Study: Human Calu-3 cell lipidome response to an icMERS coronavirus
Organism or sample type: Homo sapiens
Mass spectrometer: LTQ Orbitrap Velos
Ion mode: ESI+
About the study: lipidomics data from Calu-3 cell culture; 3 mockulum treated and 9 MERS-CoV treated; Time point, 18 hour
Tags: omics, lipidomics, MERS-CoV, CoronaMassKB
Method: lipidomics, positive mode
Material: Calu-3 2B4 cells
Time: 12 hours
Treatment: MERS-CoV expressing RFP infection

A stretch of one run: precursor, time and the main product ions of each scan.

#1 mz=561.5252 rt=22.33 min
top (>70%): 281.216 | high (30-70%): 280.206 282.220 | mid (10-30%): 246.233 264.216 543.489 544.464 | low (<10%): 178.979 245.212 247.240 263.223 265.230 294.336 307.311 317.243 390.469 431.359 443.220 461.383 499.807 501.506 526.576

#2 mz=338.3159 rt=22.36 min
top (>70%): 320.364 321.391 | high (30-70%): 279.161 | mid (10-30%): 194.117 224.142 228.207 246.178 251.179 264.287 269.328 278.330 296.166 | low (<10%): 97.105 119.161 123.086 140.083 163.156 169.165 202.940 226.057 248.253 280.229

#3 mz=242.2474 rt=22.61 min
top (>70%): 224.157 | high (30-70%): 182.104 225.256 | mid (10-30%): 71.084 85.115 88.082 102.114 163.053 169.105 172.203 184.176 186.218 206.236 | low (<10%): 100.062 112.084 125.028 130.062 154.200 187.078 200.224 207.769 210.199

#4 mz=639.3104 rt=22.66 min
top (>70%): 583.248 | high (30-70%): 527.186 | mid (10-30%): 526.184 582.245 639.312 | low (<10%): 337.024 338.027 339.028 393.086 394.089 395.091 469.102 470.118 471.124 525.179 581.241

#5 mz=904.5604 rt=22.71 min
top (>70%): 581.243 | high (30-70%): 637.306 | mid (10-30%): 525.181 | low (<10%): 268.264 337.024 393.086 469.118

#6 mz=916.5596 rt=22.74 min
top (>70%): 581.243 | high (30-70%): 637.305 | mid (10-30%): 525.180 | low (<10%): 245.227 263.237 337.024 393.086 469.118

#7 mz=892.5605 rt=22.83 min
top (>70%): 581.242 | high (30-70%): 637.305 | mid (10-30%): 256.263 525.180 | low (<10%): 337.024 393.086 469.117

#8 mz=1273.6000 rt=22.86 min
top (>70%): 637.363 | high (30-70%): 581.286 | mid (10-30%): 525.220 | low (<10%): 469.221

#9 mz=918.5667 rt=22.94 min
top (>70%): 582.245 583.248 | high (30-70%): 393.086 525.180 526.183 527.186 581.242 | mid (10-30%): 337.023 338.027 394.089 395.090 | low (<10%): 147.117 239.046 295.111 308.989 339.031 467.376 469.118 470.122 471.124 638.306 639.311

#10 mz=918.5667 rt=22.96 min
top (>70%): 638.385 639.367 | high (30-70%): 637.388 | low (<10%): 264.207 280.215 281.197 282.264 581.260 582.311 583.389

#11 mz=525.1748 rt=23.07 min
top (>70%): 525.181 | high (30-70%): 469.119 | low (<10%): 141.070 227.047 239.047 240.051 283.110 295.110 313.121 337.024 393.087 413.056 470.122

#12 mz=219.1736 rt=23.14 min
top (>70%): 121.102 135.133 137.172 149.144 | high (30-70%): 93.038 107.053 123.026 163.127 177.123 191.240 201.165 | mid (10-30%): 111.043 159.020 | low (<10%): 113.034 135.860 147.140 151.033 173.090 175.078 178.112 203.192

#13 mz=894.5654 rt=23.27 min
top (>70%): 638.428 639.384 | mid (10-30%): 637.447 | low (<10%): 256.234 257.312 581.370 582.353 583.352 659.389

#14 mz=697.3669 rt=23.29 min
top (>70%): 581.242 | mid (10-30%): 393.086 525.180 637.305 | low (<10%): 91.122 147.887 309.765 311.952 372.792 374.972 375.016 611.764 616.663 659.288

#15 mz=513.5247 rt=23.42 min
top (>70%): 257.267 | high (30-70%): 256.263 258.270 | low (<10%): 130.823 145.944 170.025 242.759 278.259 291.363 294.175 375.874 383.228 509.672

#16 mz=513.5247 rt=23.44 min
top (>70%): 257.240 | high (30-70%): 256.240 258.231

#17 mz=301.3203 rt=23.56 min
top (>70%): 284.287 | high (30-70%): 83.086 135.164 203.218 217.264 224.269 | mid (10-30%): 152.068 170.959 179.175 185.035 200.200 213.217 231.236 259.203 261.028 273.332 275.279 284.956

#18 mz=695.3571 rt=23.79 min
top (>70%): 184.034 405.010 439.366 677.647 | high (30-70%): 440.133 467.405 552.301 571.615 589.624 597.713 610.506 637.436 678.388 687.439 | mid (10-30%): 282.159 302.790 352.355 407.287 540.377 619.600 652.399 676.483

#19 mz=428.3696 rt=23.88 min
top (>70%): 369.309 | mid (10-30%): 341.012 370.257 | low (<10%): 267.291 268.178 269.236 270.184 287.256 288.212 300.349 301.066 309.282 316.318 319.037 325.290 359.024 383.302 410.332 411.333

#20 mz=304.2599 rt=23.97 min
top (>70%): 287.192 | high (30-70%): 286.251 | mid (10-30%): 269.298 | low (<10%): 135.163 136.043 149.064 164.112 165.157 177.139 191.202 203.215 206.103 217.133 218.220 219.185 220.205 232.096 234.250 244.227 258.319 259.219 260.179

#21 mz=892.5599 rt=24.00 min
top (>70%): 581.242 | high (30-70%): 637.305 | mid (10-30%): 525.180 | low (<10%): 136.974 154.015 230.897 256.264 299.192 305.879 356.782 359.436 366.910 376.991 393.088 421.325 438.682 565.966 658.723 771.365 791.457 809.998 866.325

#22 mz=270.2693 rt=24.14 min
top (>70%): 253.252 | mid (10-30%): 235.288 252.262 | low (<10%): 60.091 82.026 110.112 117.141 123.116 125.078 129.085 135.169 142.107 155.002 170.166 171.994 199.216 201.153 207.106 214.082 217.264 234.232 251.316

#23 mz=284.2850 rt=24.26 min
top (>70%): 267.267 | high (30-70%): 249.260 266.290 | mid (10-30%): 248.262 | low (<10%): 97.029 129.089 138.097 143.039 150.078 151.056 157.102 164.145 171.115 178.195 179.226 185.159 186.228 193.173 199.182 213.232 228.251 247.253

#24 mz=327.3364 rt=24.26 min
top (>70%): 98.984 | high (30-70%): 164.921 209.096 268.272 | mid (10-30%): 95.862 110.926 174.991 220.023

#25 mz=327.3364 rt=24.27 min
top (>70%): 251.052 309.294 | mid (10-30%): 133.051 197.121 209.179 233.120 252.291 253.193 267.212 268.329 282.342 291.291 310.250 | low (<10%): 97.028 137.110 164.132 229.192 265.105 269.250 285.312 292.193 319.253

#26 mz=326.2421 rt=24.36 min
top (>70%): 308.329 | high (30-70%): 250.959 298.311 | mid (10-30%): 309.355 | low (<10%): 101.959 138.109 147.107 183.115 198.226 226.197 227.256 238.255 253.071 256.171 265.268 269.212 278.300 282.212 284.203 290.294 291.247 292.262

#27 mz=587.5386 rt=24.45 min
top (>70%): 282.310 306.376 446.453 569.583 | high (30-70%): 305.677 447.399 570.437 | mid (10-30%): 289.304 370.160 489.354 502.493 513.391 515.432 526.809 528.301 529.450 545.382 552.472 571.385 | low (<10%): 395.368 516.667 549.498

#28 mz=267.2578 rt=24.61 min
top (>70%): 248.224 | high (30-70%): 249.209 | mid (10-30%): 109.096 | low (<10%): 81.118 96.126 98.124 110.035 111.109 124.139 125.058 135.126 136.103 137.143 138.077 149.102 150.107 151.054 152.076 164.133 165.137 166.149 247.225

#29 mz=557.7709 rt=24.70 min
top (>70%): 540.497 | high (30-70%): 539.479 | mid (10-30%): 195.073 311.259 409.487 411.401 416.834 483.424 497.469 498.488 500.406 515.435 522.778 541.616 549.200 | low (<10%): 277.247 369.263 413.342 460.683 469.394 496.722 521.529

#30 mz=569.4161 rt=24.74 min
top (>70%): 288.345 | high (30-70%): 551.576 | mid (10-30%): 509.522 | low (<10%): 215.178 281.255 284.342 285.353 287.231 307.384 309.327 365.354 441.939 449.042 453.458 466.429 477.484 481.366 483.851 495.402 515.563 552.655 561.362
